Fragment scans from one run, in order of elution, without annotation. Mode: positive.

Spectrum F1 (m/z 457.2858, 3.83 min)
peaks = [(457.2890,999),(401.2279,865),(396.9883,516),(314.9827,294),(345.1620,283),(323.2238,257),(232.9841,244),(337.2444,241),(293.0028,124),(397.2762,80),(59.0635,74),(440.2596,64),(397.2620,59),(250.9841,51),(355.2512,50),(341.2332,46),(439.3369,44),(238.9961,41),(239.0045,37),(293.0235,36),(289.1057,36),(345.9408,35),(311.0201,34),(221.0945,27),(293.0434,26),(289.0906,26),(374.9322,26),(216.9497,25),(146.8831,23),(296.2958,23),(396.9285,23),(341.2575,21),(336.9770,21),(311.0593,20),(289.1239,19),(399.2499,19)]

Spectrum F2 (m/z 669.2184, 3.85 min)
peaks = [(652.3598,999),(669.2218,358),(59.0618,108),(596.3021,64),(548.9763,61),(651.3621,55),(596.2752,34),(353.2029,32),(609.3210,30),(195.0351,21),(540.2363,21)]

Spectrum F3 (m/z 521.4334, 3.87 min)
peaks = [(521.4283,999),(195.0393,621),(237.0813,230),(59.0608,167),(504.2785,122),(177.1276,90),(504.3387,61),(133.0884,47),(184.0786,37),(59.0658,29),(88.0754,13)]

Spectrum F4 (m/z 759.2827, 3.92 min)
peaks = [(759.2752,999),(371.0533,162),(184.0713,88),(59.0624,50),(565.0785,30),(430.0845,13),(195.0384,13),(699.2585,10),(341.0174,10),(553.0219,9),(504.1240,9),(355.0681,7),(329.0132,7),(699.2828,7),(185.0709,5)]

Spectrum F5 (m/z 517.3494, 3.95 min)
peaks = [(517.3450,999),(473.0162,169),(456.9663,133),(59.0661,48)]

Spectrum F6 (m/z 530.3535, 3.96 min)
peaks = [(195.0347,999),(116.9687,144),(530.3553,39),(134.9819,36)]

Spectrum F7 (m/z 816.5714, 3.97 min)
peaks = [(816.5738,999),(798.5634,160),(184.0727,123),(799.6193,24),(798.6033,13),(813.9243,11),(676.4487,7),(604.3125,7),(185.0797,5),(716.5084,5)]

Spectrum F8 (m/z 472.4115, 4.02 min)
peaks = [(472.4084,999),(59.0625,474),(413.2662,134),(437.4019,81),(409.3957,45),(455.2860,12),(409.4200,11)]

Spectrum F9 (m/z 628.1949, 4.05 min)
peaks = [(371.1015,999),(355.0704,909),(628.1959,558),(445.1197,279),(223.0637,244),(281.0516,209),(266.9991,204),(341.0196,183),(429.0879,147),(297.0822,94),(207.0329,66),(593.1514,66),(611.1695,56),(389.1134,30),(73.0480,26),(241.0749,24),(299.0612,21)]

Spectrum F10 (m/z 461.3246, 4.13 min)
peaks = [(461.3177,999),(417.3356,384),(354.9879,116),(400.9761,100),(354.9658,54),(232.9833,33),(401.2658,28),(299.2683,25),(259.0645,11)]

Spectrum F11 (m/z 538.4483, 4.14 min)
peaks = [(100.1145,999),(223.0790,963),(281.0552,922),(417.0332,321),(283.0562,317),(221.1063,281),(328.9543,257),(320.2785,253),(207.0357,136),(59.0635,109),(521.3260,108),(505.0847,106),(327.0016,85),(283.0377,79),(281.0775,79),(184.0757,64)]

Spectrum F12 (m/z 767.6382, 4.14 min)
peaks = [(483.3534,999),(750.6052,329),(175.1320,106),(291.2216,99),(233.1741,59),(117.0927,45)]

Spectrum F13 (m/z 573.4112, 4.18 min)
peaks = [(573.4099,999),(195.0389,136),(59.0625,124),(556.4008,39),(556.4741,39),(195.0291,39),(355.2371,32),(556.3359,30),(413.2548,26),(237.0746,23),(116.9691,21),(446.3926,18),(183.1950,11),(513.1732,9),(511.3301,9),(453.1886,9)]

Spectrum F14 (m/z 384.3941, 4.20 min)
peaks = [(59.0617,999),(384.3934,876),(367.2749,379),(149.0238,321),(367.2302,252),(367.3404,252),(288.9230,224),(163.1384,210),(285.2529,167),(81.0712,163),(256.2263,158),(103.0736,150),(171.0989,129),(95.0852,96),(195.0348,92),(71.0891,83),(121.0980,72)]

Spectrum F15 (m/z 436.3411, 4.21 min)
peaks = [(436.3355,999),(419.3191,688),(249.2069,604),(278.2099,529),(391.2834,471),(149.0224,342),(294.2007,304),(234.1864,214),(419.2852,201),(390.3335,194),(278.1927,187),(167.0365,163),(376.0110,136),(195.0376,130),(383.3300,110),(334.0027,102),(206.1514,100),(314.9957,99),(192.1345,97),(113.0557,94),(279.1586,94),(81.0209,92),(257.2224,90),(248.1909,88),(401.3444,84),(315.9878,83),(313.3159,74),(261.1407,68),(94.0442,54),(165.1155,54),(89.0564,53),(315.9793,50),(316.0077,50),(195.1195,39),(127.1465,32),(59.0639,22)]

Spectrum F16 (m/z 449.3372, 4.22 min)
peaks = [(59.0625,999),(449.3387,890),(195.0415,44),(238.9649,26)]

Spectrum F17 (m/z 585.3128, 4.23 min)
peaks = [(195.0364,999),(116.9680,107),(585.3102,34),(505.3651,25),(504.3595,25),(134.9901,23),(568.4479,21)]

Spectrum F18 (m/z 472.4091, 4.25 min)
peaks = [(472.4140,999),(59.0629,470),(409.4109,67),(413.2605,65),(413.2784,37),(391.3965,36),(437.3931,23),(149.0259,22),(411.9663,22),(384.3324,22),(365.1089,21),(419.2375,15),(306.2355,13),(219.9371,11),(195.0448,10)]

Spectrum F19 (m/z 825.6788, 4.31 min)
peaks = [(541.3934,999),(825.6719,707),(808.6512,322),(175.1333,79),(233.1749,64),(291.2170,45),(117.0910,43),(349.2581,29)]

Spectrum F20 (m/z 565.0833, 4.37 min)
peaks = [(371.0552,999),(195.0355,242),(329.0082,120),(565.0830,118),(310.9996,46),(116.9673,46),(427.3086,32),(295.0004,32),(283.2047,29),(268.9600,28),(268.9440,26),(427.2917,22),(133.0999,20)]

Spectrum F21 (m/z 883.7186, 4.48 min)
peaks = [(599.4351,999),(883.7170,829),(866.6937,324),(175.1326,75),(233.1746,59),(291.2166,40),(349.2572,39),(117.0912,35),(407.3006,21)]

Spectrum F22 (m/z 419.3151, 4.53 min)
peaks = [(149.0226,999),(314.9866,415),(275.1651,302),(71.0872,271),(127.1482,268),(85.1026,196),(293.1759,192),(360.3252,173),(299.0089,120),(57.0731,104),(359.0021,81),(402.3535,70),(338.9794,57),(195.0371,57),(384.3255,42),(59.0626,34),(384.3075,34),(298.9490,23),(402.2435,23),(217.0199,23),(167.0406,20)]

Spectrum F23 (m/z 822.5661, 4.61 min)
peaks = [(822.5670,999),(804.5476,950),(184.0729,245),(787.5093,112),(350.1659,27)]

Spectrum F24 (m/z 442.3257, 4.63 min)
peaks = [(360.3239,999),(425.3085,363),(104.9915,188),(407.2535,118),(313.1817,67),(369.2377,67),(407.3985,64),(327.2976,60),(384.3056,56),(425.3462,56),(100.1150,51),(104.0884,39),(407.3744,38),(257.1256,38),(389.3198,38),(425.2802,29),(407.2968,29),(217.0429,21)]

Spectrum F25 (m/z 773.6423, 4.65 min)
peaks = [(436.3106,999),(184.0717,349),(376.2871,157),(711.4707,107),(436.4121,76),(419.3257,59),(436.3578,54),(185.0827,44),(394.3087,32),(434.9160,22),(579.4138,21)]

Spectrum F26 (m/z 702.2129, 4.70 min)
peaks = [(702.2161,999),(355.0720,746),(371.1020,661),(429.0893,462),(445.1205,434),(341.0189,332),(281.0533,226),(267.0020,173),(667.1783,152),(223.0640,150),(297.0841,112),(207.0315,65),(315.0913,54),(519.1474,49),(685.2004,37),(285.0110,32),(503.1053,30),(651.1431,29),(221.0878,29),(359.0219,26),(299.0608,20),(147.0662,20),(73.0485,20),(463.1259,20),(149.0433,18),(324.9852,18),(248.9875,16),(503.3004,16),(415.0372,15),(661.3221,15),(265.0283,15)]

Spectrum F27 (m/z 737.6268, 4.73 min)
peaks = [(425.3120,999),(737.6224,386),(720.6099,235),(175.1342,90),(233.1752,63),(117.0919,41),(677.3881,37),(720.6392,35),(425.3494,32),(720.5576,29),(59.0510,27)]

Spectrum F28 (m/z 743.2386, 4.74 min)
peaks = [(743.2410,999),(59.0612,276),(683.5364,177),(327.0887,97),(184.0725,42),(123.0905,37),(699.2780,27),(620.8861,25),(624.4474,22),(683.4954,13),(428.9437,11)]

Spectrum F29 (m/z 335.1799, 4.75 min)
peaks = [(335.1821,999),(271.2042,305),(317.2489,147),(223.0446,92),(223.0541,61),(98.9742,41)]

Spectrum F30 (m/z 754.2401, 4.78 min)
peaks = [(621.3212,999),(694.3574,838),(695.2239,327),(621.2952,309),(116.1055,195),(184.0812,84),(671.1712,80),(134.1186,72),(59.0683,60),(134.0661,54),(694.3813,41),(694.4203,41),(565.2570,37),(184.0663,21)]

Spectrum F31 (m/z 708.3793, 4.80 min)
peaks = [(708.3787,999),(621.3088,142),(88.0769,101),(509.1889,17),(565.2482,12)]

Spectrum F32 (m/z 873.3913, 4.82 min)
peaks = [(679.3658,999),(253.0899,921),(195.0367,297),(59.0629,85),(873.3911,78),(815.3438,65),(643.3238,33),(252.2913,21)]

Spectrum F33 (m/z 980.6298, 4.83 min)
peaks = [(643.2894,999),(980.6318,355),(950.4280,270),(950.9395,186),(621.3121,121),(638.3416,59),(951.4396,43),(360.3630,42),(565.2464,30),(622.3248,30),(509.1927,28),(950.9764,28)]

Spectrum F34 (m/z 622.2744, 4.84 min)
peaks = [(510.1888,999),(566.2506,758),(509.1848,382),(454.1258,298),(223.0520,200),(453.1228,173),(279.1151,172),(336.1806,168),(565.2464,135),(280.1182,131),(335.1768,128),(272.2097,121),(224.0553,103),(271.2061,93),(434.1561,75),(433.1521,57),(398.0612,55),(397.0584,51),(216.1457,45),(215.1431,45),(620.3231,41),(241.0620,27),(297.1243,25),(243.1730,20)]

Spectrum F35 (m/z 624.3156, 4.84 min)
peaks = [(624.3177,999),(512.1938,161),(568.2541,145),(511.1895,111),(510.1872,43),(456.1319,40),(567.2443,39),(455.1273,37),(454.1244,28),(337.1842,27),(224.0559,26),(223.0527,25),(280.1161,21),(272.2070,19),(281.1195,15),(225.0570,15),(338.1812,13),(622.3124,13),(435.1650,12),(566.2612,11),(216.1445,10),(622.3438,9),(434.1563,8),(226.0580,8),(282.1313,8),(271.2053,7),(336.1674,7),(336.1872,7),(400.0780,7),(279.1147,6),(215.1425,6),(273.2079,6),(453.1346,6),(398.0686,6),(515.3811,5),(509.1795,5)]

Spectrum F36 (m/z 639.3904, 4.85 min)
peaks = [(622.3104,999),(566.2495,470),(510.1877,374),(509.1843,234),(454.1259,149),(336.1813,131),(565.2480,127),(453.1228,107),(335.1779,104),(279.1154,96),(623.9479,84),(280.1183,82),(621.3105,82),(223.0522,79),(272.2096,79),(271.2060,63),(224.0554,49),(624.1415,47),(623.7329,46),(624.3276,44),(623.3630,43),(620.3239,40),(215.1434,32),(398.0633,31),(397.0605,31),(216.1470,27),(434.1579,24)]

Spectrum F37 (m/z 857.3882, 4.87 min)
peaks = [(237.0834,999),(857.3875,318),(195.0363,242),(719.2952,45),(116.9667,39)]

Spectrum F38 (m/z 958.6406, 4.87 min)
peaks = [(621.3076,999),(958.6446,551),(338.3416,296),(565.2472,102),(509.1808,101),(335.1743,26)]

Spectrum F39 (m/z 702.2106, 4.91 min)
peaks = [(702.2140,999),(355.0703,693),(371.1013,583),(184.0732,488),(429.0883,454),(445.1204,423),(341.0183,333),(643.2947,310),(644.2969,258),(281.0508,196),(223.0636,139),(266.9984,130),(667.1749,122),(297.0828,99),(207.0330,43),(315.0925,31),(519.1326,24),(359.0281,20),(685.1901,19),(503.1047,18),(147.0651,18),(73.0477,17),(463.1284,17),(324.9890,15),(285.0090,15)]

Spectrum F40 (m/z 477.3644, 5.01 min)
peaks = [(477.3705,999),(59.0629,703),(417.1642,124),(460.2908,109),(335.1789,75),(195.0333,54),(361.0941,46),(356.9696,32),(279.1132,24),(314.9976,22),(271.2145,21),(417.3391,20),(305.0296,19),(460.4056,15),(442.2430,15),(416.9312,15)]

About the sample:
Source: Homo sapiens
Study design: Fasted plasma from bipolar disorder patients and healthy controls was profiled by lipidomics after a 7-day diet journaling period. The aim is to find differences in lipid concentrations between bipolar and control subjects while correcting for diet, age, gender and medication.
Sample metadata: method: positive mode QTOF; material: fasted plasma; clinical group: healthy control
Dataset: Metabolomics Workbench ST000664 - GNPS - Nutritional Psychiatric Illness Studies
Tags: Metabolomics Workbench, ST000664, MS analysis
